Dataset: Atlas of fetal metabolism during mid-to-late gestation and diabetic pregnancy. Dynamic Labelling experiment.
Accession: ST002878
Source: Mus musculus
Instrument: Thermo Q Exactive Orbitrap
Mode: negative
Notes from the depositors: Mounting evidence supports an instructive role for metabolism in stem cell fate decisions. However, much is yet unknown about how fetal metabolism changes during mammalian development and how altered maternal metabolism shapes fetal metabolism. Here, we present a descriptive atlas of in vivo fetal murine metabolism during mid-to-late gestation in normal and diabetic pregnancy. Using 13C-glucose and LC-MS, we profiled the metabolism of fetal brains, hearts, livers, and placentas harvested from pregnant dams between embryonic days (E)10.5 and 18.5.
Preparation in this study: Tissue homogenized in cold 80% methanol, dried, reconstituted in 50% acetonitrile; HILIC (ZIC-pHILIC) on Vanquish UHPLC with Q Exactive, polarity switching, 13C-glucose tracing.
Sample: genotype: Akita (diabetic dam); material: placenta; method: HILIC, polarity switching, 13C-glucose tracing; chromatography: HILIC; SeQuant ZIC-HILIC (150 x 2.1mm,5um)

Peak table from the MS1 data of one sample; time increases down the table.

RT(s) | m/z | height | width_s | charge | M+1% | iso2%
1016 | 252.9507 | 7.7e3 | 26 | - | - | -
1016 | 246.0560 | 7.7e3 | 27 | - | - | -
1016 | 178.9017 | 6.8e3 | 30 | - | - | -
1019 | 141.0541 | 6.6e3 | 20 | - | - | -
1026 | 71.0123 | 7.5e3 | 20 | - | - | -
1029 | 414.8432 | 7.7e4 | 500 | - | - | -
1029 | 396.8330 | 1.1e4 | 92 | - | - | -
1029 | 386.8457 | 8.3e3 | 20 | - | - | -
1036 | 183.1011 | 9.4e3 | 360 | - | - | -
1036 | 226.1073 | 7.2e3 | 20 | - | - | -
1042 | 259.9195 | 9.6e3 | 92 | - | - | -
1042 | 96.0552 | 8.7e3 | 20 | - | - | -
1042 | 271.2267 | 7.0e3 | 26 | - | - | -
1045 | 496.8341 | 1.5e4 | 395 | - | - | -
1045 | 343.0620 | 9.6e3 | 79 | - | - | -
1045 | 540.7983 | 8.5e3 | 40 | - | - | -
1049 | 415.8431 | 1.6e4 | 497 | - | - | -
1049 | 310.8844 | 7.8e3 | 33 | - | - | -
1049 | 149.0592 | 7.2e3 | 33 | - | - | -
1052 | 416.8301 | 1.1e4 | 102 | - | - | -
1055 | 172.9910 | 9.1e3 | 92 | - | - | -
1059 | 430.8169 | 1.4e4 | 421 | - | - | -
1059 | 184.9365 | 9.0e3 | 33 | - | - | -
1059 | 305.2142 | 9.0e3 | 186 | - | - | -
1059 | 252.9507 | 9.0e3 | 20 | - | - | -
1059 | 378.8557 | 8.6e3 | 36 | - | - | -
1062 | 312.1708 | 2.0e4 | 829 | - | - | -
1062 | 458.8498 | 1.0e4 | 171 | - | - | -
1062 | 88.9865 | 9.5e3 | 43 | - | - | -
1062 | 461.1580 | 8.9e3 | 36 | - | - | -
1065 | 354.8768 | 9.3e4 | 506 | - | - | -
1065 | 392.8329 | 2.4e4 | 479 | - | - | -
1065 | 256.9146 | 1.9e4 | 448 | - | - | -
1065 | 195.0497 | 7.5e3 | 46 | - | - | -
1069 | 392.8616 | 8.0e4 | 460 | - | - | -
1069 | 492.7913 | 1.1e4 | 221 | - | - | -
1069 | 536.7816 | 8.8e3 | 72 | - | - | -
1069 | 141.0541 | 8.2e3 | 43 | - | - | -
1069 | 156.9624 | 7.8e3 | 56 | - | - | -
1072 | 452.7988 | 1.4e4 | 460 | - | - | -
1072 | 377.8403 | 1.3e4 | 332 | - | - | -
1072 | 442.8296 | 1.0e4 | 23 | - | - | -
1075 | 184.0607 | 9.0e3 | 66 | - | - | -
1075 | 466.8666 | 8.8e3 | 43 | - | - | -
1075 | 215.0915 | 7.9e3 | 59 | - | - | -
1075 | 297.9158 | 7.8e3 | 16 | - | - | -
1078 | 398.8388 | 1.1e4 | 292 | - | - | -
1078 | 146.0443 | 8.4e3 | 36 | - | - | -
1078 | 96.9911 | 7.5e3 | 46 | - | - | -
1082 | 454.8357 | 1.5e4 | 395 | - | - | -
1082 | 260.1281 | 9.3e3 | 178 | - | - | -
1082 | 217.0714 | 7.8e3 | 29 | - | - | -
1082 | 485.8770 | 7.1e3 | 23 | - | - | -
1085 | 397.8362 | 1.2e4 | 121 | - | - | -
1088 | 316.8812 | 2.5e4 | 456 | - | - | -
1088 | 124.9898 | 1.1e4 | 216 | - | - | -
1088 | 203.0919 | 8.5e3 | 112 | - | - | -
1088 | 212.0921 | 7.8e3 | 49 | - | - | -
1092 | 547.9527 | 1.6e4 | 466 | - | - | -
1092 | 358.8466 | 1.1e4 | 101 | - | - | -
1092 | 347.8571 | 8.9e3 | 23 | - | - | -
1095 | 366.8494 | 1.6e4 | 286 | - | - | -
1095 | 153.0654 | 1.6e4 | 49 | - | - | -
1095 | 338.8628 | 1.3e4 | 382 | - | - | -
1095 | 105.0542 | 1.0e4 | 659 | - | - | -
1095 | 358.8909 | 1.0e4 | 122 | - | - | -
1095 | 120.0439 | 7.9e3 | 42 | - | - | -
1098 | 518.8159 | 1.2e4 | 229 | - | - | -
1098 | 183.1011 | 1.0e4 | 62 | - | - | -
1098 | 356.8643 | 9.8e3 | 165 | - | - | -
1098 | 190.0606 | 7.2e3 | 36 | - | - | -
1101 | 336.8663 | 1.2e5 | 510 | - | - | -
1101 | 385.8591 | 1.2e4 | 347 | - | - | -
1105 | 442.8299 | 9.9e3 | 62 | - | - | -
1105 | 280.2633 | 8.2e3 | 26 | - | - | -
1105 | 198.9481 | 8.2e3 | 79 | - | - | -
1105 | 474.8217 | 8.1e3 | 33 | - | - | -
1105 | 191.0922 | 8.0e3 | 33 | - | - | -
1108 | 292.8738 | 8.7e3 | 144 | - | - | -
1111 | 166.0470 | 1.1e4 | 197 | - | - | -
1114 | 221.1169 | 9.7e3 | 49 | - | - | -
1114 | 139.9739 | 9.1e3 | 88 | - | - | -
1118 | 94.9946 | 1.1e4 | 75 | - | - | -
1118 | 514.8143 | 1.1e4 | 46 | - | - | -
1121 | 240.9486 | 1.1e4 | 85 | - | - | -
1121 | 112.0025 | 7.5e3 | 26 | - | - | -
1124 | 295.9098 | 9.2e3 | 43 | - | - | -
1124 | 242.1027 | 8.2e3 | 52 | - | - | -
1124 | 438.8231 | 8.2e3 | 20 | - | - | -
1124 | 224.0816 | 8.0e3 | 39 | - | - | -
1127 | 347.8569 | 9.6e3 | 26 | - | - | -
1127 | 378.8557 | 9.0e3 | 39 | - | - | -
1127 | 118.9500 | 8.9e3 | 36 | - | - | -
1131 | 337.8657 | 2.0e4 | 503 | - | - | -
1131 | 540.7980 | 7.1e3 | 33 | - | - | -
1134 | 574.7807 | 1.0e4 | 72 | - | - | -
1134 | 119.0599 | 9.0e3 | 29 | - | - | -
1141 | 300.9155 | 1.2e4 | 274 | - | - | -
1141 | 94.9945 | 1.2e4 | 26 | - | - | -
1141 | 134.8930 | 7.5e3 | 23 | - | - | -
1144 | 496.8022 | 8.3e3 | 36 | - | - | -
1147 | 652.7580 | 1.4e4 | 365 | - | - | -
1150 | 140.0337 | 8.3e3 | 33 | - | - | -
1157 | 286.9106 | 1.4e4 | 85 | - | - | -
1157 | 149.0533 | 8.9e3 | 59 | - | - | -
1160 | 386.8458 | 1.0e4 | 115 | - | - | -
1160 | 84.0269 | 9.4e3 | 26 | - | - | -
1160 | 514.8141 | 9.4e3 | 23 | - | - | -
1160 | 99.0549 | 8.6e3 | 36 | - | - | -
1160 | 141.0541 | 8.2e3 | 30 | - | - | -
1164 | 208.9332 | 3.5e4 | 92 | - | - | -
1164 | 492.8329 | 2.4e4 | 341 | - | - | -
1164 | 166.0455 | 1.4e4 | 291 | - | - | -
1164 | 94.9883 | 1.3e4 | 227 | - | - | -
1164 | 356.8641 | 1.0e4 | 43 | - | - | -
1164 | 156.0550 | 9.2e3 | 20 | - | - | -
1167 | 94.9821 | 1.8e4 | 46 | - | - | -
1167 | 210.9302 | 1.7e4 | 85 | - | - | -
1167 | 139.0133 | 1.0e4 | 26 | - | - | -
1167 | 194.0556 | 9.6e3 | 30 | - | - | -
1170 | 156.9624 | 9.4e3 | 56 | - | - | -
1170 | 142.0394 | 9.2e3 | 29 | - | - | -
1170 | 163.0497 | 9.0e3 | 26 | - | - | -
1170 | 143.0446 | 7.9e3 | 82 | - | - | -
1170 | 380.8607 | 7.1e3 | 36 | - | - | -
1173 | 185.1167 | 1.3e4 | 233 | - | - | -
1173 | 204.0874 | 9.7e3 | 23 | - | - | -
1177 | 118.0074 | 1.6e5 | 468 | - | - | -
1177 | 181.0604 | 8.4e3 | 26 | - | - | -
1180 | 358.8908 | 9.1e3 | 98 | - | - | -
1180 | 125.0956 | 8.3e3 | 43 | - | - | -
1183 | 124.0057 | 1.0e4 | 33 | - | - | -
1183 | 183.1011 | 9.4e3 | 39 | - | - | -
1186 | 191.0182 | 1.4e5 | 272 | - | - | -
1186 | 315.8838 | 4.1e4 | 466 | - | - | -
1186 | 210.9248 | 9.6e3 | 49 | - | - | -
1186 | 103.0385 | 8.1e3 | 29 | - | - | -
1190 | 630.7755 | 2.4e4 | 344 | - | - | -
1190 | 160.0235 | 7.4e3 | 36 | - | - | -
1193 | 412.8606 | 1.4e4 | 430 | - | - | -
1193 | 507.9604 | 1.4e4 | 412 | - | - | -
1193 | 277.1831 | 1.3e4 | 657 | - | - | -
1193 | 272.9285 | 9.6e3 | 26 | - | - | -
1193 | 155.0809 | 8.2e3 | 65 | - | - | -
1193 | 242.1026 | 7.4e3 | 20 | - | - | -
1196 | 198.9652 | 1.6e4 | 368 | - | - | -
1196 | 208.0964 | 9.6e3 | 46 | - | - | -
1196 | 469.9758 | 9.3e3 | 164 | - | - | -
1196 | 172.9911 | 8.6e3 | 23 | - | - | -
1200 | 566.8378 | 3.6e4 | 335 | - | - | -
1200 | 174.9656 | 1.5e4 | 351 | - | - | -
1200 | 525.9707 | 1.4e4 | 292 | - | - | -
1200 | 574.7805 | 8.1e3 | 26 | - | - | -
1203 | 488.8610 | 3.2e4 | 315 | - | - | -
1203 | 296.8737 | 2.8e4 | 459 | - | - | -
1203 | 526.8457 | 2.5e4 | 239 | - | - | -
1203 | 411.0877 | 2.1e4 | 167 | - | - | -
1203 | 354.9018 | 1.9e4 | 328 | - | - | -
1203 | 409.8968 | 1.3e4 | 79 | - | - | -
1203 | 276.9427 | 1.2e4 | 345 | - | - | -
1206 | 448.8689 | 4.2e4 | 298 | - | - | -
1206 | 255.9174 | 3.1e4 | 428 | - | - | -
1206 | 173.9683 | 2.1e4 | 358 | - | - | -
1206 | 315.0400 | 1.5e4 | 331 | - | - | -
1206 | 354.9196 | 1.4e4 | 358 | - | - | -
1206 | 374.8508 | 1.2e4 | 440 | - | - | -
1206 | 176.0815 | 9.1e3 | 39 | - | - | -
1206 | 388.0277 | 8.5e3 | 30 | - | - | -
1206 | 229.0708 | 8.3e3 | 16 | - | - | -
1209 | 162.9559 | 4.8e4 | 312 | - | - | -
1209 | 251.9460 | 4.3e4 | 354 | - | - | -
1209 | 352.8815 | 2.9e4 | 295 | - | - | -
1209 | 94.9824 | 2.0e4 | 52 | - | - | -
1209 | 486.8743 | 1.6e4 | 89 | - | - | -
1209 | 94.9945 | 1.4e4 | 29 | - | - | -
1209 | 192.0216 | 1.3e4 | 266 | - | - | -
1209 | 518.8160 | 1.0e4 | 118 | - | - | -
1209 | 416.8303 | 1.0e4 | 85 | - | - | -
1209 | 128.0701 | 8.6e3 | 29 | - | - | -
1209 | 218.0669 | 7.9e3 | 23 | - | - | -
1213 | 332.8950 | 4.1e4 | 428 | - | - | -
1213 | 332.9073 | 2.0e4 | 295 | - | - | -
1213 | 119.0599 | 1.1e4 | 79 | - | - | -
1213 | 122.0708 | 1.0e4 | 33 | - | - | -
1213 | 232.0826 | 1.0e4 | 33 | - | - | -
1213 | 156.0398 | 1.0e4 | 36 | - | - | -
1213 | 212.0922 | 9.7e3 | 85 | - | - | -
1213 | 570.8088 | 9.4e3 | 33 | - | - | -
1213 | 192.0764 | 9.1e3 | 26 | - | - | -
1213 | 168.0763 | 8.2e3 | 23 | - | - | -
1216 | 388.8900 | 5.4e4 | 125 | 1 | 23 | -
1216 | 252.9434 | 3.1e4 | 335 | - | - | -
1216 | 330.8582 | 2.3e4 | 362 | - | - | -
1216 | 156.9549 | 1.7e4 | 128 | - | - | -
1216 | 562.8543 | 1.2e4 | 62 | - | - | -
1216 | 215.0915 | 9.7e3 | 95 | - | - | -
1219 | 484.8773 | 8.0e4 | 88 | 1 | 33 | -
1219 | 310.9131 | 4.7e4 | 375 | - | - | -
1219 | 155.9577 | 3.2e4 | 398 | - | - | -
1219 | 276.9253 | 1.7e4 | 315 | - | - | -
